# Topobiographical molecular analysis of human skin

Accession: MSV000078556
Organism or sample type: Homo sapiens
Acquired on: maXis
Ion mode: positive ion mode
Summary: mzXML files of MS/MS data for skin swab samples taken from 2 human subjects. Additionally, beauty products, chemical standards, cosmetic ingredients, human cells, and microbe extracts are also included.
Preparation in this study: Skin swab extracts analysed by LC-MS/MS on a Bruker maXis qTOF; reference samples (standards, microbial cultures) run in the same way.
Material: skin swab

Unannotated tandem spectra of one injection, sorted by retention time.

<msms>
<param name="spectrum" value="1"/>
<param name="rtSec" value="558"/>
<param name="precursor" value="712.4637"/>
<productMz>669.466 669.971 670.469 686.931 710.026 677.950 289.233 670.971 677.446 678.984 709.526 710.190 655.922 685.428 301.114 658.960 175.135 538.366 655.983 671.951 708.462 123.042 651.916 155.105 231.157 565.374 586.414 684.939</productMz>
<rel>100 78 36 15 12 12 12 10 9 9 9 8 8 8 7 7 7 7 7 7 7 7 7 7 6 6 6 6</rel>
</msms>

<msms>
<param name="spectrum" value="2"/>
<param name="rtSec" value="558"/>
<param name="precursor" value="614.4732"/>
<productMz>117.089 233.176 291.223 298.740 299.235 327.753 173.153 337.099 365.789 611.425 612.462 447.882 612.750 270.711 321.250 214.152 241.207 290.240 215.178 395.804 482.374 125.093 231.193 269.724 388.269 441.281 482.854 577.958</productMz>
<rel>100 96 90 84 80 78 70 66 66 60 60 56 56 52 52 50 50 50 48 48 48 46 46 46 46 46 46 46</rel>
</msms>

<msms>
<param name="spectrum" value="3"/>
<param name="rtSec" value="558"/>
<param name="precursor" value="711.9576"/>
<productMz>669.967 669.468 711.953 670.466 670.965 179.075 628.401 709.520 684.232 708.042 302.697 637.133 658.461 496.816 173.152 299.729 677.971 514.330 680.461 687.425 204.997 249.059 323.907 669.856 670.355 686.432 688.425 709.025</productMz>
<rel>100 82 37 15 10 7 7 7 7 6 6 6 6 6 6 6 6 5 5 5 5 5 5 5 5 5 5 5</rel>
</msms>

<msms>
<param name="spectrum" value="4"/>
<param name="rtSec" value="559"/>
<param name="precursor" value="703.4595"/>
<productMz>669.464 669.967 670.472 670.963 703.459 700.520 701.023 699.942 701.210 365.133 479.801 683.954 159.145 700.869 701.076 701.541 701.644 656.510 668.833 670.278 677.431 684.940 231.196 513.852 270.214 317.006 684.461 696.860</productMz>
<rel>100 90 50 31 31 28 22 13 10 10 9 9 8 8 8 8 8 8 8 8 8 8 7 7 7 7 7 7</rel>
</msms>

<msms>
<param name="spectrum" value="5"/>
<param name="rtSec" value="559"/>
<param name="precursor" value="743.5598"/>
<productMz>669.973 669.466 743.554 670.474 741.028 670.970 666.991 741.526 680.478 742.026 739.931 233.175 665.015 117.088 667.488 739.430 677.453 740.938 740.399 108.089 739.539 416.274 705.457 175.132 322.224 327.081 337.756 671.468</productMz>
<rel>100 80 63 31 30 23 22 20 20 17 17 15 14 13 13 13 11 10 9 9 9 8 8 8 8 8 8 8</rel>
</msms>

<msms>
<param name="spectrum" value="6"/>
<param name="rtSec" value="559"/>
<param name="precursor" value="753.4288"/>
<productMz>669.466 669.966 670.463 670.968 175.130 668.495 751.550</productMz>
<rel>100 56 40 12 5 4 4</rel>
</msms>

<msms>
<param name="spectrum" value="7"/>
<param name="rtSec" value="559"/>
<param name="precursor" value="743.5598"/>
<productMz>743.557 669.468 669.970 741.530 157.122 741.024 670.971 670.462 666.991 742.026 741.432 677.453 741.934 670.082 617.410 665.013 349.253 667.492 739.921 665.510 664.520 740.934 735.045 735.527 740.435 669.671 738.542 722.472</productMz>
<rel>100 68 67 48 48 41 37 34 29 23 22 17 17 16 14 14 14 14 14 13 13 13 12 12 12 12 12 11</rel>
</msms>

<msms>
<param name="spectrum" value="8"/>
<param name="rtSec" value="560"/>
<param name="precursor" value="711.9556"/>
<productMz>669.463 669.966 670.466 711.954 365.135 709.540 686.941 686.444 131.105 680.477 376.845 708.459 709.038 672.452 697.453 299.241 560.450 685.965 687.447 550.450 555.851 670.052 427.750 577.321 625.454 655.997 669.285 670.966</productMz>
<rel>100 87 53 44 14 13 12 10 9 9 9 9 9 8 8 7 7 7 7 7 7 7 7 7 7 7 7 7</rel>
</msms>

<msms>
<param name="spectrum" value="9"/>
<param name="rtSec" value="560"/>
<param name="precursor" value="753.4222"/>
<productMz>669.466 669.969 670.469 670.973 749.439 117.090 669.245 668.457 750.403 671.490 680.952</productMz>
<rel>100 72 32 14 6 5 5 5 5 4 4</rel>
</msms>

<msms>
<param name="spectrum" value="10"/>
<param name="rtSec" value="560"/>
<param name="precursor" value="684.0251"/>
<productMz>681.005 681.505 682.007 682.512 655.992 680.038 115.113</productMz>
<rel>100 91 59 21 6 5 4</rel>
</msms>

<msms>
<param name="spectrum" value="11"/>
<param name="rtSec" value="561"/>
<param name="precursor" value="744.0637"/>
<productMz>744.060 669.465 669.967 741.525 666.983 741.022 740.441 742.032 671.477 742.528 117.088 670.469 741.435 339.684 740.927 545.368 667.494 670.959 116.077 740.615 120.094 158.121 340.249 661.478 667.054 159.072 271.110 583.888</productMz>
<rel>100 91 59 49 45 44 38 32 24 23 23 23 19 18 18 17 17 17 16 16 15 15 15 15 15 13 13 13</rel>
</msms>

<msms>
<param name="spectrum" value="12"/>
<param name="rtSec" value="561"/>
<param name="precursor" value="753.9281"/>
<productMz>669.966 669.465 670.468 670.969 752.060 751.553 669.593 680.462 749.830 702.533 302.216 669.006 750.886 729.929 227.198 331.218 554.370 658.496 715.447 115.079 284.812 456.831 485.325 622.428 687.421 129.096 235.201 497.311</productMz>
<rel>100 92 57 13 10 9 8 8 8 7 7 7 7 7 7 7 6 6 6 6 6 6 6 6 6 5 5 5</rel>
</msms>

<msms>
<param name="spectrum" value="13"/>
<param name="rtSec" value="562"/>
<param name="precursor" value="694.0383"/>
<productMz>694.032 173.151 685.023 117.089 233.179 115.112 686.013 356.769 685.514 116.114 231.198 269.724 669.972 407.289 414.828 340.237 214.155 272.181 540.420 158.125 365.179 511.694 175.129 249.206 478.020 654.928 692.444</productMz>
<rel>100 18 17 16 13 13 10 9 7 7 6 6 6 6 5 5 5 5 5 5 5 5 4 4 4 4 4</rel>
</msms>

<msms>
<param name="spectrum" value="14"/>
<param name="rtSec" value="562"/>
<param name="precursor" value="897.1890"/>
<productMz>897.177 231.193 669.461 173.152 670.458 815.074 812.078 214.157 233.174 669.964 116.079 175.136 894.658 482.390 888.136 117.093 125.092 881.972 895.676 217.121 354.855 474.224 660.885 812.582 826.075 118.117 174.155 232.167</productMz>
<rel>100 40 34 33 32 31 28 22 19 15 14 14 14 13 13 13 13 13 13 12 12 12 12 12 12 11 11 11</rel>
</msms>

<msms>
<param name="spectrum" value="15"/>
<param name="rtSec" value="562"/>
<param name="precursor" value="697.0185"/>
<productMz>694.028 693.527 694.534 697.011 117.090 695.033 669.972 173.151 685.519 670.465 115.109 669.471 175.131 267.150 360.863 686.016 97.064 480.379 685.015 667.474 686.520 462.798 532.848 378.018 115.073 381.089</productMz>
<rel>100 73 58 36 19 18 15 14 14 11 10 8 8 7 6 6 6 6 5 5 5 5 5 5 5 5</rel>
</msms>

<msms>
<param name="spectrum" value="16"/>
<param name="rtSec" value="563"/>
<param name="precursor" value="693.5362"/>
<productMz>693.531 685.017 115.110 173.152 685.519 231.193 175.134 686.018 356.779 233.174 423.338 116.114 691.465 117.090 686.515 174.155 690.481 687.492 386.796 369.256 676.698</productMz>
<rel>100 8 5 4 4 3 3 3 2 2 2 2 2 2 2 1 1 1 1 1 1</rel>
</msms>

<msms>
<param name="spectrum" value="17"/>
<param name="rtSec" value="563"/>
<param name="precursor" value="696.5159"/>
<productMz>693.530 694.030 694.532 696.509 173.154 685.521 115.110 269.717 685.019 117.090 233.172 231.194 686.017 175.133 687.485</productMz>
<rel>100 100 60 59 17 12 9 8 8 6 6 6 5 5 5</rel>
</msms>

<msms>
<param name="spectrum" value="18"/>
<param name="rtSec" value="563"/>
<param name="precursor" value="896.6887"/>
<productMz>896.678 814.579 115.111 231.196 173.150 815.076 233.176 424.351 813.596 117.092 894.873 815.463 118.095 185.130 291.200 115.074 174.149 192.156 847.625 203.156 311.220 358.267 216.176 640.518 738.488 807.992 173.115 289.229</productMz>
<rel>100 19 14 14 12 12 12 12 11 11 9 9 8 8 8 8 8 8 8 7 7 7 7 7 7 7 7 7</rel>
</msms>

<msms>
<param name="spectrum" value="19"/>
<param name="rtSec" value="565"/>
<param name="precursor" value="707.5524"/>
<productMz>707.548 365.135 704.997 704.493 366.135 115.110 173.151 699.025 705.486 701.463 669.470 669.961 214.155 282.949 429.845 285.819 474.704 697.094 703.882 704.179 704.598 144.074 344.058 542.927 608.950 685.442 699.521 703.479</productMz>
<rel>100 30 26 18 14 10 8 7 7 6 6 5 5 5 5 5 5 5 5 5 5 5 5 5 5 5 5 5</rel>
</msms>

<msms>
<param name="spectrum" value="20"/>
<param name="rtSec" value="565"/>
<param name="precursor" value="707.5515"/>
<productMz>707.546 704.498 365.134 703.998 705.499 704.996 283.257 706.004 175.140 269.245 704.077 366.139 495.263 115.108 177.130 704.610 173.154 700.773 194.117 670.977 696.485 677.145 232.207 661.452 244.981 311.935 357.774 523.399</productMz>
<rel>100 38 35 33 28 25 12 11 11 10 9 9 9 9 9 9 7 7 7 7 7 7 6 6 6 6 6 6</rel>
</msms>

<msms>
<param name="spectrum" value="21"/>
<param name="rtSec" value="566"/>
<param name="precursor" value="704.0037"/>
<productMz>703.993 365.132 173.150 699.984 700.499 117.090 669.463 702.176 700.851 701.493 405.313 669.962 701.537 283.262 701.002 454.339 700.626 102.065 247.048 694.844 262.192 133.086 192.106 367.245 494.402 588.437 228.210 700.818</productMz>
<rel>100 30 24 23 22 18 14 13 12 11 10 10 10 9 9 9 9 8 8 8 8 8 8 8 8 8 7 7</rel>
</msms>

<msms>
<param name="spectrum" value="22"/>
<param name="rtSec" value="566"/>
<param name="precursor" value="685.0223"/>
<productMz>685.018 173.152 231.193 115.110 269.719 233.173 298.738 270.220 327.759 117.090 356.784 214.154 328.259 682.010 272.194 289.235 175.132 299.239 385.802 243.175 359.254 174.154 349.258 681.506 301.214 330.240 682.511 683.507</productMz>
<rel>100 40 27 22 20 15 15 13 12 12 9 8 8 7 7 6 6 6 6 5 5 5 4 4 4 4 4 4</rel>
</msms>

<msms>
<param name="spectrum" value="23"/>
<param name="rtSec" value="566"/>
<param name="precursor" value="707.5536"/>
<productMz>707.546 704.494 703.993 704.995 365.134 117.089 173.154 705.492 366.137 706.000 115.111 699.531 233.172 704.853 696.485 175.135 443.270 685.011 699.034 116.116 703.537 289.244 700.531 705.606</productMz>
<rel>100 28 18 12 11 10 7 6 6 5 5 5 4 4 4 3 3 3 3 3 3 2 2 2</rel>
</msms>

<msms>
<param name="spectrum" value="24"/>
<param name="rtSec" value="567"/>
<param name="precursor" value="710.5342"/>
<productMz>707.545 708.047 708.550 710.525 699.532 365.135 707.472 707.981 706.974 706.472 708.481</productMz>
<rel>100 89 42 20 6 6 6 6 5 4 4</rel>
</msms>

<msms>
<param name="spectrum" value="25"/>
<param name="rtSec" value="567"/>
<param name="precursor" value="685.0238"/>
<productMz>685.016 173.152 115.110 231.194 298.738 269.718 233.172 289.236 117.091 327.760 301.218 330.238 356.782 270.219 347.276 299.240 272.195 357.282 385.803 174.154 328.262 241.199 243.177 365.785 261.206 175.131 683.493 291.216</productMz>
<rel>100 44 22 19 14 13 12 12 10 8 8 8 8 7 6 6 5 5 5 5 4 4 4 4 3 3 3 3</rel>
</msms>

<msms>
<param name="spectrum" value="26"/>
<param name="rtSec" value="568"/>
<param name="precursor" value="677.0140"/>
<productMz>173.152 231.194 365.134 674.474 233.177 337.103 117.091 175.129 675.477 349.259 291.214 115.110 407.295 673.972 465.339 674.976 347.276 366.136 405.328 284.258 232.199 619.970 289.231 658.469 532.880 494.376 307.253 339.142</productMz>
<rel>100 60 48 37 36 36 35 28 25 24 22 21 21 21 20 19 15 15 14 14 13 11 11 10 10 9 9 9</rel>
</msms>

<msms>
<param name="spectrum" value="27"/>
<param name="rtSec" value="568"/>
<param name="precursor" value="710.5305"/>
<productMz>708.048 707.545 708.549 710.526 707.471 115.110 706.469 173.151 706.973 117.089</productMz>
<rel>100 98 46 44 11 10 8 8 7 7</rel>
</msms>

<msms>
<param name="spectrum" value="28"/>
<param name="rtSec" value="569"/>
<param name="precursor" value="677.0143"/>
<productMz>173.153 231.196 365.133 175.133 337.101 115.111 117.090 289.234 291.216 233.176 674.976 407.295 232.192 349.260 174.158 581.441 379.798 639.459 255.229 674.493 449.833 292.207 405.321 666.989 118.097 137.107 651.585 261.208</productMz>
<rel>100 77 50 45 40 38 37 29 29 24 20 17 17 16 14 13 13 12 11 11 10 10 9 9 9 9 9 9</rel>
</msms>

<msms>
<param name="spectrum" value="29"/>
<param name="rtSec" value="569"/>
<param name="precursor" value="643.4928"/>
<productMz>643.486 233.174 298.742 115.108 173.154 640.948 636.818 640.451 606.478 234.177 414.810 231.190 232.195 538.439 639.473 641.087 214.155 337.098 381.292 638.466 269.717 638.804 641.474 241.192 299.230 357.278 391.094 327.761</productMz>
<rel>100 25 21 20 16 16 15 14 11 9 9 9 9 9 9 9 8 8 8 8 8 8 8 8 8 8 8 7</rel>
</msms>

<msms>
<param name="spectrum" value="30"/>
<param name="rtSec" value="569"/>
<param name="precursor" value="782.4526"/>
<productMz>698.988 698.487 699.491 699.990 337.116 779.935 706.461 255.235 669.474 704.020 780.585 426.295 401.256 686.068 697.828 157.125 277.919 447.799 690.852 693.498 720.025 758.982 779.503 129.091 231.190 589.247 608.744 697.022</productMz>
<rel>100 96 40 12 9 7 7 7 6 6 6 6 5 5 5 5 5 5 4 4 4 4 4 4 4 4 4 4</rel>
</msms>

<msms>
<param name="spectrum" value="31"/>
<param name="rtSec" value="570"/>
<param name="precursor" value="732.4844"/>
<productMz>698.485 698.984 699.488 730.057 699.991 729.543 732.477 729.476 730.557 730.661 728.445 338.110 356.775 714.456 318.799 696.927 278.151 371.104 687.527 116.120 687.000 185.127 394.321 415.239 648.437 699.206 504.314 706.956</productMz>
<rel>100 90 26 24 17 16 15 11 10 9 8 7 7 7 7 7 6 6 6 6 6 6 6 6 6 6 6 6</rel>
</msms>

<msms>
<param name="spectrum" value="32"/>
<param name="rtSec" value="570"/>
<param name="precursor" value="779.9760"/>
<productMz>698.987 698.486 699.490 696.506 696.003 699.986 697.014 777.072 778.425 777.533 698.586</productMz>
<rel>100 98 29 26 18 12 7 5 5 4 4</rel>
</msms>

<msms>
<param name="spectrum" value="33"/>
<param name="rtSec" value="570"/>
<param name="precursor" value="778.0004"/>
<productMz>698.487 698.989 696.003 699.491 696.508 697.013 173.151 214.151 694.032 700.493 687.996 740.961 563.365 697.507 699.984 301.228 293.201 273.180 298.743 389.296 502.360 693.533 117.091 698.842 767.060 121.098 235.164 380.752</productMz>
<rel>100 54 26 25 21 16 9 9 8 8 7 6 6 6 6 6 5 5 5 5 5 5 5 5 5 5 5 5</rel>
</msms>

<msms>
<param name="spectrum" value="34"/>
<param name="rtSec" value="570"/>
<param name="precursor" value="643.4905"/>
<productMz>643.487 637.149 173.152 115.107 639.472 636.822 640.944 270.221 298.735 640.439 638.473 175.130 117.092 502.409 318.054 414.823 269.724 299.243 639.124 175.159 176.142 480.776 638.141 330.236 434.408 475.355 640.581 418.100</productMz>
<rel>100 21 21 19 17 17 17 15 14 14 14 12 12 11 11 11 10 10 10 10 10 9 9 9 9 9 9 9</rel>
</msms>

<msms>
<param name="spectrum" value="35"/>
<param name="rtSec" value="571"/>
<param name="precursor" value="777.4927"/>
<productMz>698.486 698.985 696.006 699.489 696.508 697.522 697.008 775.560 693.531 694.033 775.047 699.989 117.091 698.011 700.488 694.544 231.192 233.169 706.472 737.533 175.131 369.264 697.942 608.764 443.811 773.567</productMz>
<rel>100 62 33 24 24 18 15 13 11 11 10 9 8 7 6 6 6 6 5 5 5 4 4 4 4 4</rel>
</msms>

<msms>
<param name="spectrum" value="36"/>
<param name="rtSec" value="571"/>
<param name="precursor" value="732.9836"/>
<productMz>698.485 698.986 699.484 699.991 732.980 700.496 712.989 699.537 730.547 699.212 729.532 350.271 698.839 729.875 716.455 418.658 649.430 698.670 714.458 729.467 731.042 139.111 252.892 331.200 496.832 715.455 231.123 339.113</productMz>
<rel>100 42 33 15 10 10 10 8 7 6 6 5 5 5 5 5 5 5 5 5 5 5 5 5 5 5 4 4</rel>
</msms>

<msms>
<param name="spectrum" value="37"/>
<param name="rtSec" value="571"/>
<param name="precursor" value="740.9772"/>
<productMz>698.488 698.986 740.972 699.494 739.039 695.012 699.998 685.511 706.964 706.465 738.610 708.458 700.503 538.868 669.963 691.955 716.474 227.200 700.064 700.979 320.336 685.001 302.112 369.780 569.821 711.382 714.456 164.007</productMz>
<rel>100 42 25 24 17 10 10 9 9 8 8 7 7 6 6 6 6 6 6 6 6 6 5 5 5 5 5 5</rel>
</msms>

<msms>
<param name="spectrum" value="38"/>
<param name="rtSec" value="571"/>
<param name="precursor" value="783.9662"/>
<productMz>698.986 698.485 699.487 699.991 783.973 781.096 782.447 700.508 780.601 173.153 157.117 642.462 719.124 780.810 467.821 715.476 211.114 381.358 675.119</productMz>
<rel>100 76 74 22 13 9 9 8 6 5 5 5 5 5 5 4 4 4 4</rel>
</msms>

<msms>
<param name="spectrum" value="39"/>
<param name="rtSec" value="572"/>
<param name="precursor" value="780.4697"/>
<productMz>698.485 698.987 699.485 696.003 699.987 696.510 778.428 697.007 410.299 778.956 700.491 778.042 697.510 173.153 777.545 231.194</productMz>
<rel>100 78 31 22 11 10 9 9 6 6 6 6 5 5 4 4</rel>
</msms>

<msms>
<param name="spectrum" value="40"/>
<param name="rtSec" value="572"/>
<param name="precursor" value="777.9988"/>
<productMz>698.485 698.988 696.007 699.489 696.510 699.983 697.004 775.548 775.057 694.032 115.111 129.089 776.055 687.491 775.475 173.153 697.157 693.520 697.512 775.980 705.434 158.125 234.180 698.014 233.176 685.013 699.643 761.607</productMz>
<rel>100 95 41 39 31 20 16 14 12 9 8 7 7 6 6 5 5 5 5 5 5 5 5 5 4 4 4 4</rel>
</msms>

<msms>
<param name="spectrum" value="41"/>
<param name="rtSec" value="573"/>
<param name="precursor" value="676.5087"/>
<productMz>173.152 231.194 233.173 117.089 175.133 115.110 289.236 349.257 676.502 365.134 174.155 291.217 407.297 523.373 232.193 465.342 337.104 581.418 283.256 116.114 639.477 251.184 249.199 674.614 115.073 292.222 331.242 541.398</productMz>
<rel>100 46 38 37 36 28 26 19 18 17 16 15 15 14 13 11 10 10 9 9 8 8 8 7 7 7 6 6</rel>
</msms>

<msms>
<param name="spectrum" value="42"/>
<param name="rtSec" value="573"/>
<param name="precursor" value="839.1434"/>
<productMz>839.135 233.173 698.985 699.481 115.111 698.483 660.496 830.609 791.429 734.485 750.951 117.090 173.156 698.691 744.617 802.925 102.101 761.075 835.554 837.110 185.127 754.038 836.392 836.638 837.620 251.052 283.254 432.826</productMz>
<rel>100 18 17 14 13 11 10 10 9 8 8 8 8 8 8 8 8 8 8 8 7 7 7 7 7 7 7 7</rel>
</msms>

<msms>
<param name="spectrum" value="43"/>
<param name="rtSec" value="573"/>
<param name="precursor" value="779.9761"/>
<productMz>698.987 698.484 699.490 696.004 696.506 697.008 699.988 778.028 777.550 776.560 778.422 311.211 695.042 697.517 117.090 698.297 215.139 365.137 709.188 754.087 305.737 701.047</productMz>
<rel>100 85 34 33 32 32 19 14 9 7 7 6 6 5 4 4 4 4 4 4 4 4</rel>
</msms>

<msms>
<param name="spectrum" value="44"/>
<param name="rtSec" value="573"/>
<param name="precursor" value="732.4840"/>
<productMz>698.483 698.987 699.483 732.478 699.985 712.992 116.116 129.990 312.300 728.967 575.735 117.091 188.085 287.108 677.098 352.764 385.765 564.780 621.431 725.000 173.154 195.144 199.169 224.879 252.178 446.716 621.024 261.098</productMz>
<rel>100 93 33 20 14 9 9 9 8 8 7 7 7 7 7 6 6 6 6 6 6 6 6 6 6 6 6 5</rel>
</msms>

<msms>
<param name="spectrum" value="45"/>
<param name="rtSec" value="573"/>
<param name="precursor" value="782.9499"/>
<productMz>698.985 698.483 699.490 699.988 782.940 780.556 700.492 227.203 740.986 781.095 741.446 615.429 699.923 775.590 725.434 764.518 756.928 773.820 135.047 233.183 277.928 461.858 615.133 697.513 697.440 749.399 569.436 613.285</productMz>
<rel>100 82 46 15 13 9 8 7 7 6 6 6 6 6 5 5 5 5 5 5 5 5 5 5 5 5 4 4</rel>
</msms>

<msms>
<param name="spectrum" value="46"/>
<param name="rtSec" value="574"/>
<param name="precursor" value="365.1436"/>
<productMz>129.987 243.093 107.963 133.084 155.058 227.010 187.148 214.966</productMz>
<rel>100 67 58 56 49 49 47 47</rel>
</msms>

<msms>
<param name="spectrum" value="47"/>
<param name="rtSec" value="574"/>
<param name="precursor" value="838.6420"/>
<productMz>838.634 116.117 115.112 173.149 175.132 233.174 215.169 698.981 832.953 523.805 698.476 699.490 781.811 103.072 117.091 214.155 613.793 118.087 255.151 835.541 836.587 185.135 483.373 591.354 157.122 350.814 352.940 698.392</productMz>
<rel>100 12 12 11 10 10 9 9 8 8 8 8 8 7 7 7 7 7 7 7 7 7 7 7 6 6 6 6</rel>
</msms>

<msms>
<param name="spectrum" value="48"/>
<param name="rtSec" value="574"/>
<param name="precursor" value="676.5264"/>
<productMz>173.154 233.172 175.131 231.194 337.103 115.110 365.134 117.090 291.216 289.237 408.315 255.231 581.426 159.139 407.304 290.235 347.282 366.135 174.155 349.255 283.267 523.383 182.236 674.012 307.213 364.318 189.147 263.711</productMz>
<rel>100 53 51 49 40 39 32 28 25 24 20 18 18 17 17 17 17 15 15 15 14 14 14 13 13 13 12 12</rel>
</msms>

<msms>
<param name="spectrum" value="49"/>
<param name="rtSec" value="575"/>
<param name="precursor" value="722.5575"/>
<productMz>722.551 173.152 720.207 117.089 175.131 720.537 720.545 115.110 719.883 715.053 714.040 720.867 213.161 214.158 231.192 214.251 356.782 299.942 715.779 717.009 714.902 384.750 606.054</productMz>
<rel>100 13 8 7 7 7 7 6 5 4 3 3 3 3 3 3 3 3 3 3 3 3 3</rel>
</msms>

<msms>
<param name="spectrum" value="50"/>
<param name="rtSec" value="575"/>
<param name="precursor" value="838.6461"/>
<productMz>838.635 173.153 117.092 175.135 115.112 234.177 233.174 291.231 563.356 793.567 177.119 108.087 737.462 750.755 836.404 834.565 414.818 265.162 836.607 137.106 231.193 699.038 157.119 347.280 485.356 499.894 565.463</productMz>
<rel>100 30 24 21 20 17 17 9 8 8 8 8 8 8 8 8 7 7 7 7 7 7 6 6 6 6 6</rel>
</msms>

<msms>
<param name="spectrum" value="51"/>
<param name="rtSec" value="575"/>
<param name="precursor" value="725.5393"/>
<productMz>722.551 723.055 725.533 723.555 115.110 175.132 173.154 714.038 231.195 233.174 715.032 117.089 365.131 721.866 158.130 722.031 680.470 722.062 243.182 301.714 269.720 464.374 705.328 678.962 722.858 249.197 291.212 435.295</productMz>
<rel>100 90 60 41 18 17 8 8 8 7 7 6 6 6 5 5 5 5 5 5 4 4 4 4 4 4 4 4</rel>
</msms>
